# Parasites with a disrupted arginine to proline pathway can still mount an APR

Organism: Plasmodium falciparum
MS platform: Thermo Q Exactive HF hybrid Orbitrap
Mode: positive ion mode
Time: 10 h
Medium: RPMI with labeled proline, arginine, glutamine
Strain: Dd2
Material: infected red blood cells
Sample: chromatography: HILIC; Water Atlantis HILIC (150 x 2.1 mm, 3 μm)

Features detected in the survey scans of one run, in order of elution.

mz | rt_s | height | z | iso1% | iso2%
174.136 | 413 | 1.7e6 | - | - | -
382.270 | 413 | 9.0e5 | 1 | 21 | -
143.118 | 413 | 7.0e5 | - | - | -
74.096 | 413 | 6.9e5 | - | - | -
692.557 | 413 | 5.0e5 | 1 | 38 | 12
102.127 | 413 | 4.2e5 | - | - | -
158.027 | 413 | 1.5e6 | - | - | -
143.118 | 413 | 6.1e5 | - | - | -
128.131 | 414 | 1.2e6 | - | - | -
173.130 | 414 | 1.4e6 | - | - | -
130.159 | 414 | 4.8e5 | - | - | -
127.125 | 414 | 1.0e6 | - | - | -
74.096 | 414 | 7.6e5 | - | - | -
103.054 | 414 | 6.3e5 | - | - | -
124.087 | 415 | 3.2e6 | - | - | -
196.169 | 415 | 2.9e6 | - | - | -
776.578 | 415 | 6.4e5 | 1 | 50 | -
101.071 | 415 | 1.2e6 | - | - | -
221.092 | 415 | 1.2e6 | 1 | 12 | -
144.982 | 415 | 6.2e5 | - | - | -
131.049 | 415 | 4.2e5 | 1 | 13 | -
100.075 | 415 | 2.6e6 | - | - | -
210.050 | 415 | 8.6e5 | 1 | 11 | -
103.054 | 416 | 6.8e5 | 1 | 9 | -
118.065 | 416 | 6.5e5 | 1 | 13 | -
149.059 | 416 | 5.7e5 | 1 | 11 | -
127.125 | 416 | 1.7e6 | - | - | -
218.100 | 416 | 6.2e5 | 1 | 11 | -
184.073 | 416 | 4.2e5 | - | - | -
144.982 | 416 | 5.2e5 | - | - | -
187.225 | 417 | 9.4e5 | - | - | -
102.128 | 417 | 4.0e5 | - | - | -
158.027 | 417 | 1.7e6 | 1 | 8 | -
74.096 | 417 | 8.5e5 | - | - | -
130.097 | 417 | 7.1e5 | - | - | -
144.982 | 418 | 4.7e5 | - | - | -
158.027 | 418 | 1.5e6 | - | - | -
127.125 | 418 | 1.0e6 | - | - | -
118.065 | 418 | 5.8e5 | - | - | -
198.185 | 419 | 4.0e6 | - | - | -
182.081 | 419 | 9.3e5 | - | - | -
250.180 | 419 | 9.0e5 | 1 | 14 | -
146.165 | 419 | 4.6e5 | - | - | -
130.159 | 419 | 5.6e5 | - | - | -
198.185 | 419 | 3.9e6 | - | - | -
200.085 | 420 | 4.0e5 | - | - | -
165.054 | 420 | 1.2e6 | - | - | -
372.310 | 420 | 4.1e5 | - | - | -
130.097 | 420 | 1.3e6 | - | - | -
136.075 | 420 | 1.2e6 | - | - | -
195.087 | 420 | 4.6e5 | - | - | -
101.071 | 420 | 1.4e6 | 1 | 5 | -
118.065 | 421 | 5.6e5 | - | - | -
158.027 | 421 | 1.6e6 | - | - | -
216.085 | 421 | 9.2e5 | - | - | -
141.000 | 421 | 6.0e5 | - | - | -
196.169 | 422 | 2.9e6 | - | - | -
166.086 | 422 | 2.2e6 | - | - | -
226.045 | 422 | 1.1e6 | 1 | 9 | -
365.276 | 422 | 9.6e5 | - | - | -
343.294 | 422 | 6.7e5 | 1 | 21 | -
144.982 | 422 | 5.3e5 | - | - | -
118.065 | 422 | 5.5e5 | - | - | -
195.087 | 422 | 4.2e5 | - | - | -
165.054 | 423 | 3.1e6 | 1 | 9 | 1
124.087 | 423 | 2.6e6 | - | - | -
136.075 | 423 | 2.0e6 | 1 | 8 | -
406.131 | 423 | 1.9e6 | 1 | 14 | 3
183.084 | 423 | 1.6e6 | 1 | 8 | -
118.065 | 423 | 6.3e5 | - | - | -
146.165 | 423 | 5.2e5 | - | - | -
123.044 | 423 | 4.6e5 | 1 | 8 | -
102.128 | 423 | 4.6e5 | - | - | -
210.073 | 423 | 4.0e5 | 1 | 6 | -
170.081 | 423 | 4.8e5 | - | - | -
200.085 | 423 | 2.3e6 | 1 | 9 | 5
187.225 | 423 | 8.7e5 | - | - | -
318.166 | 423 | 5.2e5 | 1 | 16 | -
152.107 | 423 | 5.2e5 | - | - | -
196.169 | 423 | 2.9e6 | - | - | -
644.424 | 423 | 1.7e6 | 1 | 34 | 8
74.096 | 423 | 1.2e6 | - | - | -
188.091 | 423 | 8.1e5 | 1 | 11 | -
199.188 | 424 | 5.0e5 | - | - | -
152.107 | 425 | 9.3e5 | 1 | 11 | -
174.136 | 425 | 1.5e6 | - | - | -
197.173 | 425 | 4.1e5 | 1 | 8 | -
158.027 | 426 | 1.7e6 | - | - | -
184.073 | 426 | 3.6e6 | - | - | -
100.075 | 426 | 2.2e6 | - | - | -
216.085 | 426 | 8.3e5 | - | - | -
141.000 | 426 | 6.1e5 | - | - | -
100.075 | 427 | 2.2e6 | - | - | -
196.169 | 427 | 2.4e6 | - | - | -
678.468 | 427 | 8.7e5 | 1 | 39 | 9
86.096 | 428 | 3.7e6 | - | - | -
118.065 | 428 | 4.9e5 | - | - | -
216.085 | 428 | 9.7e5 | - | - | -
141.000 | 428 | 5.8e5 | - | - | -
74.096 | 429 | 7.6e5 | - | - | -
133.105 | 429 | 3.8e6 | - | - | -
196.169 | 429 | 2.2e6 | - | - | -
101.071 | 429 | 4.3e5 | - | - | -
799.666 | 429 | 1.9e6 | - | - | -
124.087 | 429 | 7.5e5 | - | - | -
676.452 | 429 | 5.5e5 | 1 | 41 | -
87.293 | 430 | 4.8e5 | - | - | -
74.096 | 430 | 8.6e5 | - | - | -
158.027 | 430 | 1.3e6 | - | - | -
118.065 | 430 | 4.8e5 | - | - | -
176.065 | 430 | 9.8e5 | 1 | 6 | -
141.000 | 431 | 5.3e5 | - | - | -
74.096 | 431 | 1.3e6 | - | - | -
783.635 | 432 | 1.6e6 | 1 | 45 | -
138.127 | 432 | 7.8e5 | - | - | -
773.651 | 432 | 7.5e5 | 1 | 50 | 15
166.086 | 432 | 6.8e5 | - | - | -
118.065 | 432 | 5.2e5 | - | - | -
150.058 | 432 | 2.3e6 | - | - | -
158.027 | 432 | 1.5e6 | - | - | -
216.085 | 432 | 8.7e5 | - | - | -
133.032 | 432 | 5.5e5 | - | - | -
198.185 | 432 | 3.7e6 | 1 | 13 | 1
196.169 | 432 | 2.9e6 | - | - | -
74.096 | 432 | 2.3e6 | - | - | -
781.618 | 432 | 6.5e5 | 1 | 48 | -
733.621 | 432 | 6.2e5 | 1 | 48 | 13
124.087 | 433 | 8.4e5 | - | - | -
779.601 | 433 | 6.8e5 | - | - | -
152.054 | 433 | 4.2e5 | - | - | -
124.087 | 434 | 8.1e5 | - | - | -
745.620 | 434 | 6.0e5 | 1 | 43 | -
146.165 | 434 | 4.7e5 | - | - | -
130.159 | 434 | 4.1e5 | - | - | -
102.128 | 434 | 4.0e5 | - | - | -
672.420 | 434 | 7.1e5 | 1 | 37 | 8
194.022 | 435 | 5.1e5 | - | - | -
74.096 | 435 | 3.5e6 | 1 | 5 | -
133.032 | 435 | 3.3e6 | 1 | 6 | -
158.027 | 435 | 1.4e6 | - | - | -
104.053 | 435 | 1.4e6 | 1 | 5 | 5
74.096 | 436 | 3.3e6 | - | - | -
198.185 | 436 | 3.3e6 | - | - | -
753.585 | 436 | 3.0e6 | 1 | 47 | 9
650.437 | 436 | 2.6e6 | 1 | 38 | 7
196.169 | 436 | 2.6e6 | - | - | -
104.053 | 436 | 1.4e6 | - | - | -
727.571 | 436 | 1.6e6 | 1 | 44 | -
751.569 | 436 | 1.3e6 | 1 | 48 | -
176.065 | 436 | 1.3e6 | - | - | -
707.595 | 436 | 8.3e5 | 1 | 20 | -
216.085 | 437 | 8.5e5 | - | - | -
198.185 | 437 | 3.5e6 | 1 | 1 | -
100.075 | 437 | 2.5e6 | - | - | -
118.065 | 437 | 5.3e5 | - | - | -
196.169 | 438 | 2.5e6 | - | - | -
706.592 | 438 | 3.8e6 | - | - | -
176.066 | 438 | 1.7e6 | 1 | 9 | -
81.288 | 438 | 6.2e5 | - | - | -
739.570 | 438 | 8.1e5 | 1 | 35 | 11
715.573 | 438 | 6.5e5 | 1 | 46 | -
78.173 | 438 | 1.3e6 | - | - | -
118.065 | 439 | 5.4e5 | - | - | -
133.105 | 439 | 3.2e6 | - | - | -
78.285 | 440 | 1.6e6 | - | - | -
704.604 | 440 | 4.8e5 | - | - | -
141.000 | 440 | 6.8e5 | - | - | -
125.000 | 441 | 8.9e5 | - | - | -
186.221 | 441 | 3.3e6 | - | - | -
78.174 | 442 | 3.9e6 | - | - | -
78.285 | 442 | 2.7e6 | - | - | -
175.891 | 442 | 1.7e6 | - | - | -
78.285 | 442 | 1.6e6 | - | - | -
175.894 | 442 | 1.3e6 | 2 | 13 | -
677.557 | 442 | 7.9e5 | 1 | 44 | 12
176.142 | 442 | 7.8e5 | - | - | -
636.422 | 442 | 6.6e5 | 1 | 37 | -
185.076 | 442 | 6.4e5 | 1 | 14 | -
78.396 | 442 | 5.9e5 | - | - | -
77.949 | 442 | 5.8e5 | - | - | -
176.144 | 442 | 5.5e5 | - | - | -
78.397 | 442 | 4.0e5 | - | - | -
719.568 | 442 | 4.4e5 | 1 | 52 | -
198.185 | 443 | 3.4e6 | - | - | -
100.075 | 443 | 2.5e6 | - | - | -
78.174 | 443 | 2.0e6 | - | - | -
687.541 | 443 | 4.5e5 | 1 | 32 | -
86.096 | 444 | 3.9e6 | - | - | -
78.173 | 444 | 2.4e6 | - | - | -
726.056 | 444 | 8.0e5 | 1 | 18 | -
247.143 | 444 | 3.5e6 | 1 | 17 | -
723.539 | 444 | 2.1e6 | 1 | 51 | -
74.096 | 444 | 1.7e6 | - | - | -
188.070 | 444 | 4.9e5 | 1 | 14 | -
794.545 | 444 | 8.7e5 | 1 | 23 | -
158.027 | 444 | 1.5e6 | - | - | -
141.000 | 444 | 5.0e5 | 1 | 7 | -
312.040 | 444 | 4.6e5 | - | - | -
146.165 | 444 | 4.6e5 | - | - | -
104.107 | 445 | 2.7e6 | 1 | 5 | -
176.066 | 445 | 9.3e5 | - | - | -
232.115 | 445 | 1.9e6 | 1 | 9 | -
228.955 | 445 | 1.0e6 | - | - | -
236.164 | 445 | 4.5e5 | 1 | 16 | -
711.539 | 446 | 2.8e6 | 1 | 44 | -
793.542 | 446 | 2.0e6 | - | - | -
269.125 | 446 | 1.7e6 | 1 | 14 | -
765.510 | 446 | 1.6e6 | 1 | 35 | -
779.526 | 446 | 6.9e5 | 1 | 45 | 14
712.041 | 446 | 5.3e5 | 1 | 18 | -
236.071 | 447 | 2.4e6 | - | - | -
572.331 | 448 | 7.1e5 | 1 | 27 | -
736.855 | 448 | 3.5e6 | - | - | -
432.917 | 448 | 1.8e6 | 1 | 12 | -
703.363 | 448 | 7.3e5 | - | - | -
92.981 | 448 | 5.9e5 | - | - | -
70.540 | 448 | 5.2e5 | - | - | -
90.730 | 448 | 5.0e5 | - | - | -
107.728 | 448 | 4.4e5 | - | - | -
188.089 | 448 | 6.1e5 | - | - | -
107.727 | 448 | 5.4e5 | - | - | -
78.094 | 448 | 4.7e5 | - | - | -
668.868 | 448 | 2.1e6 | 1 | 10 | -
669.370 | 448 | 6.1e5 | - | - | -
91.980 | 449 | 1.4e6 | - | - | -
500.904 | 449 | 1.1e6 | - | - | -
737.357 | 449 | 1.1e6 | - | - | -
737.858 | 449 | 4.6e5 | - | - | -
771.350 | 449 | 9.6e5 | - | - | -
160.968 | 449 | 7.6e5 | - | - | -
159.967 | 449 | 1.8e6 | - | - | -
364.929 | 449 | 1.3e6 | - | - | -
216.922 | 449 | 7.7e5 | - | - | -
132.003 | 449 | 6.0e5 | - | - | -
236.071 | 450 | 3.7e6 | 1 | 12 | -
226.940 | 450 | 8.0e5 | - | - | -
158.968 | 450 | 6.3e5 | - | - | -
226.962 | 452 | 5.3e5 | - | - | -
146.092 | 452 | 5.4e5 | - | - | -
158.960 | 452 | 4.3e5 | - | - | -
158.027 | 453 | 1.4e6 | - | - | -
198.185 | 453 | 2.4e6 | - | - | -
74.096 | 453 | 1.7e6 | - | - | -
194.115 | 453 | 5.5e5 | - | - | -
196.169 | 454 | 2.1e6 | - | - | -
703.573 | 454 | 1.3e6 | 1 | 51 | -
102.128 | 454 | 8.5e5 | - | - | -
570.315 | 454 | 4.0e5 | 1 | 44 | -
162.050 | 454 | 1.3e6 | - | - | -
226.946 | 454 | 1.1e6 | - | - | -
104.107 | 454 | 8.0e5 | - | - | -
124.087 | 455 | 4.8e5 | - | - | -
198.185 | 455 | 3.0e6 | - | - | -
74.096 | 455 | 2.4e6 | - | - | -
126.136 | 455 | 6.8e5 | - | - | -
170.100 | 455 | 6.5e5 | - | - | -
144.982 | 455 | 4.1e5 | - | - | -
80.131 | 455 | 4.0e5 | - | - | -
118.086 | 455 | 4.0e6 | - | - | -
162.050 | 455 | 3.6e6 | - | - | -
118.123 | 455 | 5.2e5 | - | - | -
72.081 | 456 | 1.5e6 | - | - | -
141.000 | 456 | 5.5e5 | - | - | -
158.027 | 456 | 1.5e6 | - | - | -
216.085 | 456 | 9.4e5 | - | - | -
298.024 | 457 | 2.4e6 | 1 | 10 | -
104.107 | 457 | 8.5e5 | - | - | -
230.037 | 457 | 4.7e5 | 1 | 9 | -
72.081 | 457 | 2.1e6 | 1 | 5 | -
118.123 | 457 | 9.0e5 | 1 | 8 | -
433.999 | 457 | 4.6e5 | 1 | 12 | -
164.930 | 457 | 5.2e5 | - | - | -
261.144 | 457 | 5.0e5 | 1 | 11 | -
80.131 | 458 | 3.5e6 | 1 | 7 | -
306.074 | 458 | 2.5e6 | 1 | 9 | -
72.081 | 458 | 1.6e6 | - | - | -
238.087 | 458 | 5.1e5 | 1 | 8 | -
132.102 | 458 | 6.5e5 | - | - | -
198.185 | 459 | 3.4e6 | - | - | -
124.087 | 459 | 7.4e5 | - | - | -
104.107 | 459 | 1.6e6 | - | - | -
74.096 | 459 | 3.0e6 | - | - | -
144.982 | 459 | 6.2e5 | - | - | -
184.108 | 459 | 4.6e5 | - | - | -
118.065 | 460 | 5.3e5 | - | - | -
110.096 | 460 | 4.8e5 | - | - | -
141.000 | 460 | 5.3e5 | 1 | 10 | -
198.185 | 461 | 3.6e6 | - | - | -
196.169 | 461 | 2.6e6 | - | - | -
74.096 | 461 | 3.3e6 | - | - | -
126.136 | 461 | 2.8e6 | - | - | -
222.148 | 461 | 1.3e6 | 1 | 18 | -
110.096 | 461 | 6.6e5 | 1 | 9 | -
288.289 | 461 | 4.3e5 | 1 | 22 | -
124.087 | 461 | 6.9e5 | - | - | -
198.185 | 462 | 3.4e6 | 1 | 14 | -
546.352 | 462 | 2.5e6 | 1 | 28 | 4
142.948 | 462 | 1.3e6 | - | - | -
552.402 | 462 | 1.0e6 | 1 | 31 | 4
574.383 | 462 | 9.6e5 | 1 | 26 | 7
118.123 | 462 | 7.3e5 | - | - | -
130.159 | 462 | 5.2e5 | - | - | -
279.092 | 462 | 4.6e5 | - | - | -
614.339 | 462 | 6.9e5 | 1 | 26 | 5
118.086 | 462 | 1.0e6 | - | - | -
232.917 | 462 | 1.6e6 | - | - | -
74.096 | 463 | 3.4e6 | 1 | 6 | -
144.982 | 463 | 7.1e5 | 1 | 6 | 42
158.027 | 463 | 1.7e6 | - | - | -
118.065 | 463 | 5.5e5 | - | - | -
132.102 | 463 | 5.0e5 | - | - | -
100.075 | 463 | 2.6e6 | - | - | -
254.899 | 463 | 1.6e6 | - | - | -
300.904 | 463 | 1.3e6 | 1 | 3 | -
322.886 | 463 | 1.2e6 | - | - | -
436.878 | 463 | 5.3e5 | 1 | 5 | -
106.086 | 463 | 4.8e5 | - | - | -
186.912 | 463 | 4.7e5 | - | - | -
390.873 | 463 | 4.6e5 | - | - | -
368.891 | 463 | 4.1e5 | - | - | -
232.917 | 464 | 2.5e6 | 1 | 1 | -
180.904 | 464 | 8.5e5 | - | - | -
106.950 | 464 | 8.3e5 | - | - | -
124.087 | 464 | 7.9e5 | - | - | -
378.899 | 464 | 2.1e6 | 1 | 5 | 6
446.886 | 464 | 1.6e6 | 1 | 7 | 9
310.912 | 464 | 1.3e6 | 1 | 5 | 8
316.878 | 464 | 8.1e5 | - | - | -
514.874 | 464 | 7.3e5 | - | - | -
338.860 | 464 | 6.8e5 | - | - | -
102.128 | 464 | 5.4e5 | - | - | -
582.861 | 464 | 4.1e5 | - | - | -
174.938 | 464 | 2.2e6 | 1 | 3 | 8
248.891 | 464 | 1.3e6 | - | - | -
270.872 | 464 | 5.9e5 | - | - | -
530.848 | 464 | 5.5e5 | - | - | -
394.873 | 465 | 2.1e6 | 1 | 6 | 13
462.860 | 465 | 1.4e6 | 1 | 7 | 15
332.852 | 465 | 7.5e5 | - | - | -
546.822 | 465 | 6.7e5 | - | - | -
198.876 | 465 | 4.8e5 | - | - | -
354.833 | 465 | 4.3e5 | - | - | -
410.847 | 465 | 2.5e6 | 1 | 5 | 23
326.886 | 465 | 1.9e6 | 1 | 5 | 15
478.834 | 465 | 1.7e6 | 1 | 7 | 18
158.922 | 465 | 1.5e6 | - | - | -
264.864 | 465 | 1.2e6 | - | - | -
562.795 | 465 | 8.8e5 | 1 | 8 | 24
630.782 | 465 | 4.5e5 | - | - | -
123.928 | 465 | 4.5e5 | - | - | -
342.860 | 465 | 3.1e6 | 1 | 4 | 23
494.808 | 465 | 2.1e6 | 1 | 7 | 29
348.825 | 465 | 8.5e5 | - | - | -
646.756 | 465 | 5.6e5 | - | - | -
432.787 | 465 | 4.7e5 | - | - | -
280.838 | 466 | 1.2e6 | - | - | -
578.769 | 466 | 1.1e6 | 1 | 10 | 30
662.730 | 466 | 7.7e5 | 1 | 11 | 41
426.821 | 466 | 3.7e6 | - | - | -
428.819 | 466 | 1.1e6 | - | - | -
364.799 | 466 | 1.0e6 | - | - | -
176.894 | 466 | 4.9e5 | - | - | -
746.692 | 466 | 4.7e5 | - | - | -
510.782 | 466 | 3.6e6 | 1 | 7 | 35
174.896 | 466 | 3.2e6 | - | - | -
594.744 | 466 | 1.6e6 | 1 | 13 | 45
762.665 | 466 | 8.8e5 | - | - | -
448.761 | 466 | 6.2e5 | - | - | -
278.869 | 466 | 5.9e5 | - | - | -
764.663 | 466 | 5.2e5 | - | - | -
100.075 | 466 | 1.4e6 | - | - | -
296.812 | 466 | 1.2e6 | - | - | -
678.704 | 466 | 1.1e6 | 1 | 11 | 49
207.889 | 466 | 9.6e5 | - | - | -
530.752 | 466 | 5.1e5 | - | - | -
694.678 | 467 | 1.8e6 | 1 | 13 | 59
360.832 | 467 | 2.2e6 | 1 | 5 | 11
214.850 | 467 | 1.8e6 | - | - | -
380.773 | 467 | 1.3e6 | - | - | -
778.639 | 467 | 1.2e6 | 1 | 11 | 67
462.765 | 467 | 8.3e5 | - | - | -
794.613 | 467 | 8.0e5 | 1 | 13 | 58
382.771 | 467 | 5.1e5 | - | - | -
250.807 | 467 | 4.5e5 | - | - | -
252.045 | 467 | 2.8e6 | 1 | 15 | 5
610.717 | 467 | 2.5e6 | 1 | 9 | 54
294.843 | 467 | 2.3e6 | 1 | 6 | 5
626.691 | 467 | 2.0e6 | 1 | 12 | 60
710.652 | 467 | 1.4e6 | 1 | 10 | 68
72.711 | 467 | 4.5e5 | - | - | -
148.060 | 467 | 1.8e6 | - | - | -
210.882 | 467 | 1.0e6 | - | - | -
126.921 | 467 | 7.8e5 | - | - | -
464.735 | 467 | 5.9e5 | - | - | -
72.710 | 467 | 5.6e5 | - | - | -
546.726 | 468 | 1.0e6 | 1 | 8 | -
446.791 | 468 | 4.1e5 | - | - | -
195.977 | 468 | 1.4e6 | - | - | -
100.075 | 469 | 1.6e6 | - | - | -
195.977 | 469 | 2.1e6 | 1 | 6 | -
